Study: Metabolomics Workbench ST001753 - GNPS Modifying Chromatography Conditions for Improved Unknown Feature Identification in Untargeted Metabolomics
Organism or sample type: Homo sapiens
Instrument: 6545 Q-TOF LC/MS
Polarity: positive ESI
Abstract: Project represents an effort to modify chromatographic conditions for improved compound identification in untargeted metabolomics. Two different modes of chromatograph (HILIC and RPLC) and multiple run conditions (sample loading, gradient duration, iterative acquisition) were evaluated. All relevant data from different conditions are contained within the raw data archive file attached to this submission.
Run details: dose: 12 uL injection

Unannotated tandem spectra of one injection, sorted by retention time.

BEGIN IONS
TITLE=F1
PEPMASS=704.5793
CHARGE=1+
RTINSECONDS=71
184.073 100
704.577 23
185.076 16
END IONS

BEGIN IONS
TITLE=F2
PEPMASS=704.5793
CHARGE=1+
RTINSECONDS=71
184.073 100
704.577 24
185.076 15
END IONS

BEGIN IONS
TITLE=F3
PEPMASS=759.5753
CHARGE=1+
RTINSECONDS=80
184.073 100
759.573 76
185.076 9
END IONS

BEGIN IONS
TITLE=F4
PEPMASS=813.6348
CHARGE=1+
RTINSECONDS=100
184.073 100
185.074 9
186.076 2
END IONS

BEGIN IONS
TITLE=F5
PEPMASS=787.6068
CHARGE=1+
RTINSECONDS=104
787.603 100
184.073 97
185.076 12
END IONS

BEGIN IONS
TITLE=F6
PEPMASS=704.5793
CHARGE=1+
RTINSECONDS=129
184.073 100
704.577 20
185.076 16
END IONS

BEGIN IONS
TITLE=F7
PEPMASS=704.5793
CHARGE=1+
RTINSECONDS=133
184.073 100
704.577 19
185.077 16
END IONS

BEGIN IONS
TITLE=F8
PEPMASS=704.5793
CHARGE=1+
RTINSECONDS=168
184.072 100
704.576 23
185.077 21
END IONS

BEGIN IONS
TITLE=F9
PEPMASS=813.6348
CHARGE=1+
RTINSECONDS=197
184.072 100
185.076 6
END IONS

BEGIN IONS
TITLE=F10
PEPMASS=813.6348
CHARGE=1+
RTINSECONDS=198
184.073 100
185.075 6
END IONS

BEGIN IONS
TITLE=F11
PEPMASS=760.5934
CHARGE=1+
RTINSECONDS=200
184.073 100
760.583 94
185.076 6
END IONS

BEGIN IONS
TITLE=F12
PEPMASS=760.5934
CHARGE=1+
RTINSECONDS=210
184.073 100
760.583 94
185.076 7
186.077 2
END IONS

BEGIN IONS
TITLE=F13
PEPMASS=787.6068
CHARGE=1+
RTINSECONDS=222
184.073 100
787.603 99
185.076 13
END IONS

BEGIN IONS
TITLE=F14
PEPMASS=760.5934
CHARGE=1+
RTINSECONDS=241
184.073 100
760.584 95
185.076 6
186.077 2
END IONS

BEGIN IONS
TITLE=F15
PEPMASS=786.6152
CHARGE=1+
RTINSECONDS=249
184.073 100
185.076 3
END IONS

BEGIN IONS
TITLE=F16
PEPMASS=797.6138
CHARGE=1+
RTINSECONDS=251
184.073 100
797.608 62
185.076 14
780.549 4
END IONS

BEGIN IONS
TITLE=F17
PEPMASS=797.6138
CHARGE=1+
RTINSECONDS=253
184.073 100
185.077 15
780.549 5
END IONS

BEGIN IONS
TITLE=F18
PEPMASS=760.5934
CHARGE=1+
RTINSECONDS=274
184.073 100
760.583 93
185.076 6
186.077 2
END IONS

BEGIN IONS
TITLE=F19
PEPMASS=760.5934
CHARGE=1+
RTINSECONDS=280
184.073 100
760.583 97
185.076 7
186.077 2
END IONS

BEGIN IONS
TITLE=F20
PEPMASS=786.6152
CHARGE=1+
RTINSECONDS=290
184.073 100
185.075 2
END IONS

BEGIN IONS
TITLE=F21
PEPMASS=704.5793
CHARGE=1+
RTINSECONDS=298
184.073 100
704.576 22
185.076 14
END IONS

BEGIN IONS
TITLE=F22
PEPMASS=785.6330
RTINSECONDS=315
184.073 100
185.076 4
END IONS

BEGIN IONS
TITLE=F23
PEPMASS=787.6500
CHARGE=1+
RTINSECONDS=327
184.073 100
185.076 9
END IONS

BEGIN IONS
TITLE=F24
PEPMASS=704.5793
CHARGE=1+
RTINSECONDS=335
184.073 100
704.577 23
185.075 14
END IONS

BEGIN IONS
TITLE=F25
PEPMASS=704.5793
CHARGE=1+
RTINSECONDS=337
184.073 100
704.577 22
185.076 16
END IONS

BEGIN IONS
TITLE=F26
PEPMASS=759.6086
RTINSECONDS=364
184.073 100
185.076 7
END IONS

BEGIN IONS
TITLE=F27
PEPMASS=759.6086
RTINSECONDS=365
184.073 100
185.076 6
END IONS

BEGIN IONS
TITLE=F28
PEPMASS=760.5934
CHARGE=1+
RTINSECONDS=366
184.073 100
760.584 62
185.076 11
124.999 3
END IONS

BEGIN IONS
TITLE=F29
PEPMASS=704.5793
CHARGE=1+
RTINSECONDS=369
184.073 100
704.578 24
185.076 18
END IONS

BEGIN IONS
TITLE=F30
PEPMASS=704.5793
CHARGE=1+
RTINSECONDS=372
184.073 100
704.577 22
185.076 16
END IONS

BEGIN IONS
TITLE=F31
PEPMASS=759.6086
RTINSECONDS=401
184.073 100
185.076 6
END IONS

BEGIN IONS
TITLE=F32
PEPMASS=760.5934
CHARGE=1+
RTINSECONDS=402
184.072 100
760.583 51
185.076 9
END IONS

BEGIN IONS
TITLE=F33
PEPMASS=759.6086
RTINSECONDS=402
184.072 100
185.076 6
END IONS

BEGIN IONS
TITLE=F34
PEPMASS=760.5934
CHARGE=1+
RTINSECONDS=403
184.073 100
760.585 52
185.076 10
END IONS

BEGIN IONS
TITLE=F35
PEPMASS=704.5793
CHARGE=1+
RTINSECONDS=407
184.073 100
704.577 24
185.076 17
END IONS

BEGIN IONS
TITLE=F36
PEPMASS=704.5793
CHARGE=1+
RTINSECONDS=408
184.073 100
704.577 25
185.076 16
END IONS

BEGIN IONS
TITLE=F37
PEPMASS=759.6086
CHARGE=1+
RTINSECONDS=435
184.073 100
185.077 7
END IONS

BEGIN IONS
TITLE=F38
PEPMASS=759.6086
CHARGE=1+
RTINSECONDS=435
184.073 100
185.076 6
END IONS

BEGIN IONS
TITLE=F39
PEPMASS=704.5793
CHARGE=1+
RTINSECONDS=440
184.073 100
704.577 24
185.076 16
END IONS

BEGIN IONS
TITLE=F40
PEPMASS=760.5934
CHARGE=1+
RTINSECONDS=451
184.073 100
760.588 43
185.075 11
END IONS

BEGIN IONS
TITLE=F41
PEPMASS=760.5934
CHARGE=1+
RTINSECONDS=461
184.073 100
185.076 8
END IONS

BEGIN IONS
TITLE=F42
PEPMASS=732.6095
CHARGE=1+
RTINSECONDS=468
184.073 100
732.607 25
185.076 15
186.076 2
END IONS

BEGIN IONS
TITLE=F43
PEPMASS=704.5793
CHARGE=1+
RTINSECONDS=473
184.073 100
704.577 26
185.076 17
END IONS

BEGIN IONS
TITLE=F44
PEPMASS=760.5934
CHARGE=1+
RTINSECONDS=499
184.073 100
760.587 46
185.076 11
END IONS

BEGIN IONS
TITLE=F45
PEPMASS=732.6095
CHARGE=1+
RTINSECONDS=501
184.073 100
732.607 25
185.075 12
END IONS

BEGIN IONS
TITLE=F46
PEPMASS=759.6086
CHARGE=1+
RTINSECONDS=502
184.072 100
185.076 9
END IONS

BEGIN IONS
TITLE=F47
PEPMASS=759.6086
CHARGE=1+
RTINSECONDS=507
184.073 100
185.076 7
END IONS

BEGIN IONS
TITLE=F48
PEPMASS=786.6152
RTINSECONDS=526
184.073 100
185.076 6
END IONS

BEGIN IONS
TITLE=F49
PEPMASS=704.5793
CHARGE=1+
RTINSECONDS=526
184.073 100
704.576 24
185.076 15
END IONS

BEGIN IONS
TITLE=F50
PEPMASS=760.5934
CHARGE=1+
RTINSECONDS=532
184.072 100
185.076 12
END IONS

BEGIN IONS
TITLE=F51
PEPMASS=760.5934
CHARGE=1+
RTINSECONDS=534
184.073 100
760.583 48
185.076 11
186.078 2
END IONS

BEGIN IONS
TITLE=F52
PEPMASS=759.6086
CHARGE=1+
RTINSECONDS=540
184.073 100
185.075 8
END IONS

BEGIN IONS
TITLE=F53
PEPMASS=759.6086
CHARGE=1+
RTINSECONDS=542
184.073 100
185.076 5
END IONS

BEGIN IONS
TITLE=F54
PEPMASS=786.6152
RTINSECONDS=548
184.073 100
185.076 6
END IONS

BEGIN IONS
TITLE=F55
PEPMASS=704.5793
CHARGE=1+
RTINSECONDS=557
184.073 100
704.577 22
185.076 16
END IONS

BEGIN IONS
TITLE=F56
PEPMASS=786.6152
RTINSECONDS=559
184.073 100
185.076 7
END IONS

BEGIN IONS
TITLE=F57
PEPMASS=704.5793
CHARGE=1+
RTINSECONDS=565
184.073 100
704.577 23
185.076 14
END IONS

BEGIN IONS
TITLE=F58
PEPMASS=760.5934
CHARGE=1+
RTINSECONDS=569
184.073 100
760.582 40
185.076 12
124.999 2
END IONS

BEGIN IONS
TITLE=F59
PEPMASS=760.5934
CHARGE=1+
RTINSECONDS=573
184.073 100
760.583 39
185.076 10
END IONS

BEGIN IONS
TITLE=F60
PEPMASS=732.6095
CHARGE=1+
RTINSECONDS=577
184.073 100
732.608 25
185.075 13
86.096 3
186.078 2
END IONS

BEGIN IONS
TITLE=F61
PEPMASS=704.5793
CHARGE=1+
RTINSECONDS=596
184.073 100
704.576 19
185.076 14
END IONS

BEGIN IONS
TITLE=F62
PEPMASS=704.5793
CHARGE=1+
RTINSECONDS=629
184.073 100
704.576 24
185.076 17
END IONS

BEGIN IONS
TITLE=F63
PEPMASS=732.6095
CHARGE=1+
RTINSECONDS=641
184.073 100
732.607 33
185.076 18
END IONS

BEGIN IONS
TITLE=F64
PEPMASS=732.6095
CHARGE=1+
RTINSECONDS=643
184.073 100
732.609 30
185.076 15
END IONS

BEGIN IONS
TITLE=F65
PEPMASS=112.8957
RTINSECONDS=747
42.034 100
69.034 96
41.039 87
56.048 85
71.073 63
43.017 36
112.892 36
END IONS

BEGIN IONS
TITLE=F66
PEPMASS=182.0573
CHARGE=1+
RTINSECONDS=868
182.055 100
164.108 31
164.164 1
END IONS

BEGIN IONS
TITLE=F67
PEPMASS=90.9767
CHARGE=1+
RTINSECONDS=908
46.987 100
47.161 12
END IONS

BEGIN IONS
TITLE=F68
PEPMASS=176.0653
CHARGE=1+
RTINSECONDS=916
99.043 100
117.053 32
75.042 32
87.046 26
END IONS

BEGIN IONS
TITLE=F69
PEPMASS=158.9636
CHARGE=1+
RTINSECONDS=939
90.977 100
46.987 43
45.045 31
END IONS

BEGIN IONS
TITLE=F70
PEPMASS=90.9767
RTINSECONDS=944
46.987 100
65.038 33
47.008 5
END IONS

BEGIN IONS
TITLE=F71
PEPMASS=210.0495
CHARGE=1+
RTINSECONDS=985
210.049 100
140.071 26
118.992 12
END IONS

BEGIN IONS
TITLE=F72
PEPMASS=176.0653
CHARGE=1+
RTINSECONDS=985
60.082 100
70.983 18
59.355 15
59.896 10
60.115 4
END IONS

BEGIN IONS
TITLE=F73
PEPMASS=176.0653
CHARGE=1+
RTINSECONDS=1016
144.098 100
176.065 82
102.090 74
99.047 66
102.125 5
END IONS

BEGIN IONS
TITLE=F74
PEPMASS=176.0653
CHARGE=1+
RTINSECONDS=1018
117.057 100
102.091 98
117.087 6
102.121 5
END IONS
